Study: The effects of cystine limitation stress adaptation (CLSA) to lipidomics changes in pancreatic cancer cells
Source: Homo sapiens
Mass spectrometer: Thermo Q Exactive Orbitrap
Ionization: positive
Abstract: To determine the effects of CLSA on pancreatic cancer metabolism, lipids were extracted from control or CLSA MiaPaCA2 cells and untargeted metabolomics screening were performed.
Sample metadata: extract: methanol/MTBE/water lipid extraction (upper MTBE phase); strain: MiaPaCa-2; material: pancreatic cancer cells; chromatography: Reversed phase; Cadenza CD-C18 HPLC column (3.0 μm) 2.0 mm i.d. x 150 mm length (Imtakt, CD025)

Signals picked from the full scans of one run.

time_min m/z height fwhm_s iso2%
1.91 287.2436 2.2e6 16 -
1.91 398.3265 1.6e6 16 -
1.91 283.1162 1.6e6 20 -
1.91 354.2639 1.6e6 20 -
1.91 231.1210 1.5e6 23 -
1.91 289.1634 1.5e6 23 -
1.91 317.1855 1.5e6 13 -
1.91 271.1153 1.4e6 13 -
1.91 169.1701 1.1e6 10 -
1.91 232.1180 9.2e5 16 -
1.91 257.1856 6.3e5 20 -
1.96 274.1647 5.5e6 20 -
1.96 232.1544 5.4e6 20 -
1.96 204.1595 5.3e6 13 -
1.96 262.1649 5.3e6 16 -
1.96 167.1067 5.3e6 20 -
1.96 288.1805 5.3e6 16 -
1.96 286.1649 5.0e6 16 -
1.96 260.1492 4.6e6 13 -
1.96 193.1436 4.3e6 10 -
1.96 430.2436 4.2e6 20 -
1.96 328.2482 4.1e6 19 -
1.96 188.1282 4.1e6 13 -
1.96 169.0860 3.6e6 19 -
1.96 199.1331 3.6e6 23 -
1.96 300.1807 3.5e6 20 -
1.96 248.1493 3.3e6 20 -
1.96 272.1492 3.2e6 16 -
1.96 229.1424 3.2e6 16 -
1.96 342.2639 3.2e6 16 -
1.96 181.1224 3.2e6 20 -
1.96 227.1754 3.1e6 13 -
1.96 210.1700 3.0e6 20 -
1.96 227.1276 3.0e6 16 -
1.96 241.1435 2.9e6 23 -
1.96 211.1329 2.9e6 20 -
1.96 183.1018 2.8e6 13 -
1.96 153.0911 2.7e6 20 -
1.96 171.1016 2.7e6 19 -
1.96 314.1962 2.6e6 16 -
1.96 330.1909 2.5e6 16 -
1.96 218.1752 2.4e6 16 -
1.96 213.1125 2.3e6 16 -
1.96 246.1336 2.3e6 16 -
1.96 228.1595 2.3e6 20 -
1.96 302.1599 2.2e6 13 -
1.96 235.0982 2.0e6 13 -
1.96 269.1364 2.0e6 10 -
1.96 267.1580 1.9e6 29 -
1.96 234.1336 1.9e6 16 -
1.96 174.1490 1.9e6 13 -
1.96 270.1700 1.9e6 13 -
1.96 328.1752 1.9e6 13 -
1.96 197.1174 1.8e6 23 -
1.96 255.1589 1.8e6 32 -
1.96 200.1282 1.7e6 13 -
1.96 199.0969 1.7e6 16 -
1.96 271.1529 1.6e6 20 -
1.96 245.1369 1.6e6 20 -
1.96 242.1751 1.6e6 13 -
1.96 214.1437 1.6e6 10 -
1.96 253.1429 1.4e6 13 -
1.96 155.1067 1.3e6 29 -
1.96 283.1533 1.3e6 13 -
1.96 187.1330 1.2e6 10 -
1.96 179.1067 1.2e6 23 -
1.96 220.1543 1.2e6 13 -
1.96 276.1440 1.2e6 29 -
1.96 205.1436 1.1e6 16 -
1.96 213.2327 1.1e6 16 -
1.96 225.1108 1.0e6 23 -
1.96 141.0910 9.7e5 35 -
1.96 206.1388 9.5e5 22 -
1.96 332.1702 9.0e5 22 -
1.96 324.2018 8.1e5 16 -
2.02 302.2325 5.9e6 25 -
2.02 302.1962 5.8e6 29 -
2.02 227.1642 5.5e6 16 -
2.02 330.2275 5.4e6 25 -
2.02 314.2689 5.3e6 32 -
2.02 286.2377 5.0e6 16 -
2.02 318.2275 4.8e6 16 -
2.02 300.2534 4.8e6 25 -
2.02 207.1592 4.7e6 10 -
2.02 314.2325 4.7e6 19 -
2.02 346.2224 4.2e6 25 -
2.02 358.2588 4.1e6 29 -
2.02 344.2431 4.0e6 29 -
2.02 195.1381 3.7e6 23 -
2.02 304.2118 3.6e6 25 -
2.02 332.2430 3.5e6 29 -
2.02 276.1806 3.1e6 19 -
2.02 328.2118 2.9e6 16 -
2.02 310.2224 2.9e6 10 -
2.02 320.2068 2.7e6 32 -
2.02 259.2016 2.6e6 13 -
2.02 370.2589 2.5e6 19 -
2.02 336.2015 2.5e6 47 -
2.02 356.2794 2.4e6 35 -
2.02 215.1755 2.4e6 19 -
2.02 332.2063 2.3e6 29 -
2.02 344.2070 2.3e6 16 -
2.02 356.2432 2.3e6 29 -
2.02 292.2117 2.2e6 10 -
2.02 264.1805 2.2e6 13 -
2.02 356.2067 2.2e6 13 -
2.02 358.2223 2.1e6 19 -
2.02 290.2326 2.1e6 25 -
2.02 243.1592 2.1e6 19 -
2.02 342.2275 2.1e6 19 -
2.02 296.2432 2.1e6 10 -
2.02 224.1857 2.1e6 10 -
2.02 232.1908 2.0e6 22 -
2.02 406.2436 2.0e6 19 -
2.02 278.1963 1.9e6 19 -
2.02 248.1856 1.9e6 16 -
2.02 282.1700 1.9e6 13 -
2.02 209.1537 1.8e6 25 -
2.02 292.1754 1.8e6 16 -
2.02 246.2064 1.8e6 16 -
2.02 269.1748 1.7e6 25 -
2.02 298.1648 1.7e6 25 -
2.02 370.2952 1.7e6 39 -
2.02 386.2539 1.7e6 25 -
2.02 308.2069 1.6e6 12 -
2.02 384.3107 1.6e6 35 -
2.02 274.2376 1.5e6 12 -
2.02 165.0911 1.4e6 25 -
2.02 376.2694 1.4e6 56 -
2.02 384.2746 1.4e6 35 -
2.02 256.1907 1.4e6 19 -
2.02 388.2333 1.4e6 16 -
2.02 270.2064 1.4e6 35 -
2.02 183.1381 1.4e6 12 -
2.02 171.1492 1.3e6 28 -
2.02 378.2486 1.3e6 32 -
2.02 237.1484 1.3e6 12 -
2.02 326.1961 1.1e6 25 -
2.02 370.2223 1.1e6 19 -
2.02 346.3103 1.1e6 39 -
2.02 283.1904 1.0e6 22 -
2.02 280.1756 1.0e6 16 -
2.02 384.2382 9.6e5 19 -
2.02 284.2221 9.2e5 25 -
2.02 279.1578 9.0e5 25 -
2.02 312.2532 8.8e5 32 -
2.02 398.2536 8.3e5 25 -
2.02 221.1537 6.7e5 29 -
2.02 235.1692 4.4e5 45 -
2.07 421.3174 5.8e6 16 -
2.07 163.1329 5.8e6 12 -
2.07 312.2168 4.2e6 16 -
2.07 254.1387 4.1e6 12 -
2.07 330.2638 3.6e6 32 -
2.07 237.1117 3.3e6 16 -
2.07 326.2327 3.2e6 19 -
2.07 180.1595 3.1e6 12 -
2.07 374.2538 2.9e6 60 -
2.07 346.2587 2.8e6 44 -
2.07 260.2220 2.6e6 22 -
2.07 372.2744 2.5e6 32 -
2.07 388.2693 2.4e6 35 -
2.07 442.3379 2.3e6 12 -
2.07 306.2274 2.3e6 22 -
2.07 374.2902 2.1e6 29 -
2.07 334.2224 2.0e6 39 -
2.07 228.1959 2.0e6 12 -
2.07 368.2643 2.0e6 12 -
2.07 390.2486 1.9e6 35 -
2.07 304.2481 1.6e6 12 -
2.07 334.2589 1.6e6 12 -
2.07 214.1802 1.4e6 12 -
2.07 302.2690 1.3e6 29 -
2.07 276.2169 1.3e6 29 -
2.07 201.1487 1.3e6 16 -
2.07 200.1646 1.3e6 16 -
2.07 428.3008 1.1e6 29 -
2.07 430.2800 9.6e5 25 -
2.07 251.1638 8.1e5 12 -
2.07 299.1849 6.4e5 32 -
2.13 298.2014 5.0e6 16 -
2.13 387.1802 4.8e6 16 -
2.13 241.1798 4.2e6 19 -
2.13 270.1336 3.3e6 12 -
2.13 446.2538 3.3e6 16 -
2.13 420.2016 2.9e6 16 -
2.13 336.2380 2.7e6 16 -
2.13 460.2692 2.3e6 16 -
2.13 215.1643 2.2e6 16 -
2.13 223.1693 1.5e6 16 -
2.13 330.3003 1.4e6 29 -
2.13 225.1849 1.4e6 16 -
2.13 338.2325 1.4e6 16 -
2.13 253.1798 1.3e6 16 -
2.13 414.2851 1.2e6 19 -
2.13 408.2373 4.5e5 25 -
2.17 342.3003 4.1e6 29 -
2.17 312.1806 3.9e6 16 -
2.17 295.1540 3.8e6 16 -
2.17 327.0080 3.7e6 12 -
